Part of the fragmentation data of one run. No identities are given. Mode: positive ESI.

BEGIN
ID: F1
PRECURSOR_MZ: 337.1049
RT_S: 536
    mass/charge    Relative [%]
-------------------------------
        99.0447             2.2
        99.0825             5.1
       125.0945             4.1
       143.0884             4.5
       163.0763             3.3
       195.1205             3.7
       195.1811             3.8
       197.0691             2.5
       198.1980             3.4
       212.2123             3.4
       218.0926             5.9
       231.2075             1.5
       237.2305             3.7
       239.0570             3.5
       250.1045             2.1
       255.2452             4.0
       270.0650             3.6
       277.1432             1.9
       279.1059             2.5
       280.2363             2.5
       303.3017             2.6
       321.3114             3.1
       335.1054             2.0
       335.1454             4.0
       335.1768             7.2
       335.2288            11.6
       335.3170             3.5
       337.1055           100.0
END

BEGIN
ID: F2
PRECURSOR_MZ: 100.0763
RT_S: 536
    mass/charge    Relative [%]
-------------------------------
       100.0764           100.0
       100.1111            24.4
END

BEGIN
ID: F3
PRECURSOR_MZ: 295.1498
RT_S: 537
    mass/charge    Relative [%]
-------------------------------
        95.0882            36.1
        97.0761            34.7
       133.1028            14.2
       176.9749            29.7
       233.1106            18.3
       237.1006            34.7
       243.2103            19.6
       254.2817            33.3
       256.2613            15.5
       261.2573            23.7
       289.9003            17.3
       293.1393            24.7
       293.1694            16.4
       295.1530           100.0
END

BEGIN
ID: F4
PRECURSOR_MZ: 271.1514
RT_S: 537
    mass/charge    Relative [%]
-------------------------------
       123.1146            15.3
       160.1256            14.1
       178.9911            25.1
       181.0843            27.4
       195.1335            12.5
       197.0764            35.7
       206.1615             6.3
       211.1313            19.2
       215.1795            18.0
       231.1202            18.0
       249.0014            13.7
       261.0628            27.4
       269.0995            17.3
       269.2684            27.4
       271.1532           100.0
END

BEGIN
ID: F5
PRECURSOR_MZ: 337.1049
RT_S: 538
    mass/charge    Relative [%]
-------------------------------
       103.0753            10.1
       151.0649             5.5
       166.1697             6.5
       171.0632             6.9
       197.1610             6.1
       219.0977             3.6
       221.0642             5.5
       240.2339             5.3
       277.1964             5.6
       279.1245             5.1
       281.1399             2.2
       281.1725             2.7
       314.8895             1.7
       321.3121             4.2
       335.1808            11.7
       335.2326             7.5
       337.1027           100.0
END

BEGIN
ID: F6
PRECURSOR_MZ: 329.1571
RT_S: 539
    mass/charge    Relative [%]
-------------------------------
        99.0398            14.9
       149.1039            23.1
       171.1003            14.3
       175.1504            17.3
       195.1470            15.5
       210.0817            13.7
       247.1598            23.7
       255.1376            14.3
       258.7682             7.0
       271.1484            18.2
       283.1494            33.1
       286.3134            16.1
       287.0711            23.7
       288.9822             7.3
       291.1834            15.5
       307.2195            16.1
       327.1445            25.5
       327.1826            48.9
       327.2547            37.7
       329.1598           100.0
END

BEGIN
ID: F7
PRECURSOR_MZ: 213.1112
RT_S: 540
    mass/charge    Relative [%]
-------------------------------
       112.9873             5.1
       123.0794            11.3
       213.1092           100.0
END

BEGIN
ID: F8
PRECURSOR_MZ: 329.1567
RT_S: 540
    mass/charge    Relative [%]
-------------------------------
        97.1020             6.5
       131.0659             8.5
       133.0981             9.0
       141.0910            13.9
       151.1104            10.0
       173.0095             3.9
       207.1100            10.6
       239.2349             7.7
       249.1847            14.7
       263.8623             4.1
       270.2733             9.8
       273.1825             6.4
       285.1252             8.7
       301.1373             6.9
       311.1845             6.7
       312.2351            12.9
       312.3459             5.6
       327.1094             3.1
       327.1450             8.7
       327.2664             7.9
       329.1582           100.0
END

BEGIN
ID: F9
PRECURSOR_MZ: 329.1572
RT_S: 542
    mass/charge    Relative [%]
-------------------------------
       101.0637            10.1
       110.1049             8.0
       209.1250             7.7
       213.1150             5.0
       223.1128             4.3
       229.1331             7.3
       255.1113            14.3
       268.2622             8.1
       269.1662             9.7
       270.1364             4.7
       282.0525             6.3
       282.2712             5.8
       283.1530             1.5
       284.2886            10.0
       286.9807             8.1
       293.1791             5.5
       299.2442             1.8
       305.0712             5.5
       311.1671             7.4
       313.0450             5.1
       313.1611             6.3
       327.1106             7.0
       327.2500            27.1
       329.1577           100.0
END

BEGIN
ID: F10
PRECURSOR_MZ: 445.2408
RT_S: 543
    mass/charge    Relative [%]
-------------------------------
       109.1006            16.5
       128.0686            19.6
       131.0730            19.6
       141.1654            16.8
       157.0838            19.0
       157.1239            22.9
       181.0879            13.5
       195.1398            11.6
       277.1435            16.8
       283.1942            14.1
       293.1754            21.1
       359.0250            15.3
       365.1895             4.6
       385.1665            11.0
       385.2223            10.4
       395.7823             8.3
       399.2307            11.0
       410.2004            19.3
       417.0049            10.4
       425.2818             6.7
       443.1901            17.7
       443.2239            31.8
       443.2557            15.3
       443.2867            19.0
       443.3198            28.7
       443.3479            23.2
       445.2418           100.0
END

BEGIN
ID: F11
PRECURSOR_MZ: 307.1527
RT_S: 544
    mass/charge    Relative [%]
-------------------------------
       117.0882            21.4
       167.0645            20.0
       227.1766            20.3
       247.1627            25.3
       249.1488            12.3
       255.1755            15.1
       288.1559            18.6
       291.2513            22.8
       305.1363            14.7
       305.1748            20.3
       307.1544           100.0
END

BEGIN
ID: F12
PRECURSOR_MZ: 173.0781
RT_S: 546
    mass/charge    Relative [%]
-------------------------------
       130.9504             5.2
       173.0808           100.0
END

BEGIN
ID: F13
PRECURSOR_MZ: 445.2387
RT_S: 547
    mass/charge    Relative [%]
-------------------------------
       137.0557            18.7
       157.0792             7.9
       169.0806            18.4
       177.0980            19.5
       245.1350            10.3
       249.1489            15.8
       271.1256            16.8
       279.0816            13.4
       299.1451             9.7
       313.1579            11.8
       322.2340            10.8
       329.1493             9.5
       359.0446            11.8
       408.3152            14.7
       443.2233            15.5
       443.3253            29.2
       443.4119             8.9
       445.2425           100.0
END

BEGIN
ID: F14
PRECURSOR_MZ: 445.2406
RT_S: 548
    mass/charge    Relative [%]
-------------------------------
       141.1571            12.9
       164.0758            12.5
       167.0366            10.5
       176.9937             5.1
       183.0689            10.0
       183.1020             4.2
       184.1004            10.9
       191.0922            11.8
       192.1043            19.4
       209.0712            10.9
       225.0748            12.0
       255.1208            10.9
       279.1232            10.9
       289.1841             8.0
       293.1285            10.5
       295.2998            12.2
       299.2630             4.0
       311.1652             8.5
       326.9778            11.1
       329.1598            10.7
       359.0233             7.3
       361.0204             6.5
       385.1919            18.7
       385.2518             3.3
       399.2118            11.6
       399.2397            15.1
       443.2158            13.4
       443.2589            11.6
       443.3338             4.7
       445.2411           100.0
END

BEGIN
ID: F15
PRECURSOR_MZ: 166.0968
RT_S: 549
    mass/charge    Relative [%]
-------------------------------
       125.0859            15.1
       166.0999           100.0
END

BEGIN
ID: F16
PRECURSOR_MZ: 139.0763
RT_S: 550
    mass/charge    Relative [%]
-------------------------------
       111.0800            12.1
       139.0760           100.0
END

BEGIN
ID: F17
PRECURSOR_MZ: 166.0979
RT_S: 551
    mass/charge    Relative [%]
-------------------------------
       137.0668            22.1
       166.1016           100.0
END

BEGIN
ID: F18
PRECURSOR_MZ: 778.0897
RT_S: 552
    mass/charge    Relative [%]
-------------------------------
       115.0738             9.3
       214.0048             5.4
       223.0621             6.0
       232.9251             5.5
       233.1765             5.6
       239.0947             5.5
       248.9166             5.6
       249.1072             5.6
       255.1634             8.1
       285.0060             6.0
       287.1828             6.0
       291.1653            11.0
       299.0629            11.9
       299.1749             6.6
       301.0658             7.1
       311.1469             5.9
       328.9743             6.7
       345.9804             5.4
       349.1687             5.2
       356.0689             9.4
       371.1011            21.3
       389.9575             5.4
       404.1757             6.3
       409.2939             5.7
       409.9503             8.1
       429.9530             5.4
       433.1656             5.9
       437.2095             8.3
       470.9661             8.6
       541.9711            10.9
       561.9711            12.0
       562.9609             9.1
       694.0001           100.0
       694.9885            14.7
       736.0413            59.4
       778.0876            41.7
END

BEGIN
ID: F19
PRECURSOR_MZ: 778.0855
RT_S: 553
    mass/charge    Relative [%]
-------------------------------
        87.0474             7.3
        99.0833             7.8
       101.0942            10.4
       111.0848             7.7
       149.0416             5.3
       179.1083             5.9
       186.0330             5.7
       203.1358             8.1
       233.9003             6.4
       236.9689             7.0
       268.9866             7.2
       270.2444             8.7
       286.0073             6.4
       297.9260            15.8
       300.9706             6.8
       315.9374             6.4
       317.9405            10.1
       318.9449             7.8
       355.0779             6.1
       371.1027             5.7
       372.8187             6.0
       410.9472             6.8
       434.2965             5.4
       449.9571             5.4
       460.9957             9.2
       506.1258             7.7
       555.0123             6.5
       561.9610             9.6
       581.9861             5.9
       610.9833             5.8
       693.9888           100.0
       695.0054            22.5
       695.9873            10.9
       736.0451            23.3
       776.2375             6.5
       778.0769            24.8
END

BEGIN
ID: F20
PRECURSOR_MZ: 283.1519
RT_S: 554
    mass/charge    Relative [%]
-------------------------------
        83.0893            13.1
        97.0989            22.2
        99.0802            22.2
       111.1143            18.2
       137.0432            28.6
       158.1685            16.7
       173.0955            17.9
       183.1002            11.1
       201.1269            24.6
       265.0994            10.3
       281.1398            13.9
       281.2191            14.7
       283.1504           100.0
END

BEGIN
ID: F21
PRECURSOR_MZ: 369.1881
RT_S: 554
    mass/charge    Relative [%]
-------------------------------
       113.0598            25.2
       167.1050            19.3
       181.0836            22.7
       254.0182            21.0
       271.1474            22.3
       282.3242            29.4
       293.1484            17.7
       309.1325            25.2
       313.1605            24.0
       319.0641            14.3
       321.1893             8.0
       336.1514            27.7
       336.2366            21.9
       353.1821            12.6
       355.0665            13.4
       367.1670           100.0
       367.2025            40.3
       367.2408            18.5
       367.3377            24.8
       367.3853            18.5
END

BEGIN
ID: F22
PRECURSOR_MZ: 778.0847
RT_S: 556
    mass/charge    Relative [%]
-------------------------------
       117.0861             6.0
       125.1406             5.4
       167.1034            10.6
       216.9556             5.7
       217.8917             5.9
       228.9170             5.9
       243.9525             5.9
       247.1728             5.8
       268.2634             4.6
       275.9906             4.9
       279.2289             4.5
       317.9463             7.1
       330.1590             5.1
       348.9934             6.0
       357.0758             6.1
       357.9551             4.5
       359.9495             4.8
       371.1022             6.2
       427.9676             6.1
       429.9524            10.2
       445.1377             4.2
       449.9635            22.6
       469.9566             6.2
       477.2238             4.5
       495.2636             4.6
       541.9614             9.9
       553.4048             7.0
       561.9706            11.0
       693.9911           100.0
       695.0212            13.8
       696.0136             6.1
       736.0287            35.6
       737.0215             6.0
       737.1030             5.6
       775.6163             6.5
       778.0812            55.0
END

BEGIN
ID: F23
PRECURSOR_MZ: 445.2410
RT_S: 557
    mass/charge    Relative [%]
-------------------------------
       123.0432            17.6
       161.1352            19.5
       167.0347             9.2
       168.0387            17.6
       168.0578            13.0
       182.0827            18.4
       197.1104            13.0
       201.1251            15.1
       205.1039            11.6
       225.1197            11.6
       231.0564            13.0
       253.1829            13.2
       285.1325            18.1
       343.1523            10.0
       359.0265            11.1
       367.2064            10.8
       387.2451            11.9
       399.2397            37.0
       401.2455            15.4
       410.9213             9.2
       443.2128             8.6
       443.2486             8.4
       443.3331            20.0
       445.2399           100.0
END

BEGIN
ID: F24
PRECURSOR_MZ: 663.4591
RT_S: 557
    mass/charge    Relative [%]
-------------------------------
       152.0855            11.6
       233.1532             8.9
       233.1734            16.3
       250.2498             8.5
       253.1067             6.0
       254.1543             6.4
       264.2639            10.3
       269.1624             7.4
       269.2100             7.4
       272.1311             7.3
       327.0812            27.7
       329.1644             7.8
       335.0471             6.1
       343.2301             8.6
       350.2644             7.8
       383.1423            33.0
       384.1376             8.8
       385.1574            10.3
       392.1866             6.6
       404.2536             9.9
       439.2079            42.7
       440.2076            33.4
       479.2303             6.6
       495.2658            69.2
       496.2717            38.2
       497.2704            13.5
       537.3546             6.5
       551.3304            43.2
       552.3282            19.8
       553.3344             6.1
       607.3951            47.8
       608.3834            18.8
       619.9498             5.5
       630.6455             7.3
       661.3052             6.1
       663.4561           100.0
END

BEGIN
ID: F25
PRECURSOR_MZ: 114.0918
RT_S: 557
    mass/charge    Relative [%]
-------------------------------
       113.0994            11.5
       114.0932           100.0
       114.3019             2.6
END

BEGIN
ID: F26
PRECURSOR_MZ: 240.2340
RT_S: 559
    mass/charge    Relative [%]
-------------------------------
       123.0795            21.3
       123.1122            12.2
       125.0942            17.1
       139.1189            10.4
       193.1240            18.7
       198.0804            13.8
       240.2343           100.0
END

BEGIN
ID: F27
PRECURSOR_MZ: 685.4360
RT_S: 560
    mass/charge    Relative [%]
-------------------------------
       117.0539             6.2
       141.0949             8.9
       223.0974             6.9
       245.2210             7.7
       251.1134             5.5
       262.2568             5.8
       263.2352             6.2
       272.2561             6.5
       277.1281             5.0
       293.1279             6.4
       315.9023             6.6
       329.1626             7.6
       341.1576             5.6
       367.3549             5.4
       387.2812             5.4
       403.2364             8.0
       403.2989             6.0
       411.1586             5.4
       435.2836             7.3
       445.1348             5.3
       447.1121             9.3
       485.2756             5.5
       527.4223             7.2
       553.3271             5.6
       599.9581             7.1
       609.3997             5.7
       640.9940             5.4
       641.9923             5.6
       645.3615             6.8
       664.6632             7.3
       665.6225             5.7
       666.3439             8.5
       683.3629             8.5
       683.6376            13.9
       683.6733             8.8
       685.4427           100.0
END

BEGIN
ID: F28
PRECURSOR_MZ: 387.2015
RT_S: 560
    mass/charge    Relative [%]
-------------------------------
       109.0630            17.7
       141.1017            19.1
       160.1190            14.8
       171.1031            19.8
       223.0641            17.7
       249.1768             7.4
       255.1248            25.4
       297.0751            13.1
       303.0361            16.6
       311.1507             4.9
       312.1990            17.0
       326.3115            19.4
       339.3521            15.6
       341.1927            27.9
       346.0155            13.8
       352.2008             9.2
       383.3227             4.2
       385.1957            30.4
       385.2514            35.3
       385.2825            45.2
       387.2011           100.0
END

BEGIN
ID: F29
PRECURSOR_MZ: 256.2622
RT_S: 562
    mass/charge    Relative [%]
-------------------------------
        87.0392             5.7
        97.0632            34.1
       115.0823            22.4
       141.0932            18.5
       185.0202             4.3
       185.1096             7.7
       256.2655           100.0
END

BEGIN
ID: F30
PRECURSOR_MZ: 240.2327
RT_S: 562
    mass/charge    Relative [%]
-------------------------------
       123.0801            17.8
       151.0762            17.3
       181.0908             8.4
       240.2345           100.0
END

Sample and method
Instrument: maXis
Study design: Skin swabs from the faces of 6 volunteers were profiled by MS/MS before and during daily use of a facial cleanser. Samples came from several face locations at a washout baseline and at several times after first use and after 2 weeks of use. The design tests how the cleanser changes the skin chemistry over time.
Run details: run type: blank
Title: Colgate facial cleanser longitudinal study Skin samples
